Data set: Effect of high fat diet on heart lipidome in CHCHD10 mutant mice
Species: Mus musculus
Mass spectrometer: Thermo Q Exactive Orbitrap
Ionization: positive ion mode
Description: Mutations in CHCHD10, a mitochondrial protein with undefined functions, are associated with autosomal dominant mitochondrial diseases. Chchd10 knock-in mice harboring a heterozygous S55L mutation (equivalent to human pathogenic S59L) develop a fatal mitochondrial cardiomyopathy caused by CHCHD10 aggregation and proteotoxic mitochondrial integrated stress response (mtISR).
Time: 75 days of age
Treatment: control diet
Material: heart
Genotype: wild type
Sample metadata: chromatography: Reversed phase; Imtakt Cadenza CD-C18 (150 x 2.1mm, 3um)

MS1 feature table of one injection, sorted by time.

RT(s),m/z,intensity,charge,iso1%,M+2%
415,557.282,3.2e5,-,-,-
415,430.389,2.6e5,1,30,-
415,567.239,2.3e5,1,20,-
416,400.378,2.2e5,1,28,-
417,834.600,3.0e5,1,66,-
417,810.600,2.9e5,-,-,-
417,786.600,2.2e5,1,49,-
419,370.368,2.5e5,1,29,-
421,722.515,2.3e5,-,-,-
422,468.308,8.0e5,1,28,5
423,486.295,2.3e6,1,27,4
423,508.277,8.9e5,1,24,5
423,536.165,3.1e5,1,46,36
423,502.269,2.5e5,1,23,-
423,494.360,2.3e5,-,-,-
425,454.389,3.2e6,1,31,5
426,280.263,2.3e5,1,19,-
427,298.346,2.4e6,1,23,3
430,546.353,1.3e6,1,28,-
430,562.326,2.3e5,1,37,-
430,585.333,2.3e5,1,38,-
433,751.535,2.3e5,-,-,-
434,270.315,2.1e6,1,19,2
436,550.387,1.7e6,1,30,6
436,393.297,2.7e5,-,-,-
437,494.361,2.8e5,1,30,-
438,327.300,6.0e5,1,19,-
439,480.404,4.3e5,1,35,-
443,423.430,8.5e5,1,25,-
443,608.392,4.7e5,1,26,-
443,872.629,3.6e5,-,-,-
443,498.414,2.7e5,-,-,-
444,554.176,7.8e5,1,37,23
444,472.399,6.0e5,-,-,-
444,781.058,2.7e5,-,-,-
445,371.100,8.0e5,-,-,-
445,666.309,7.9e5,-,-,-
445,632.333,5.5e5,-,-,-
445,806.567,4.1e5,-,-,-
447,564.324,1.8e6,1,38,-
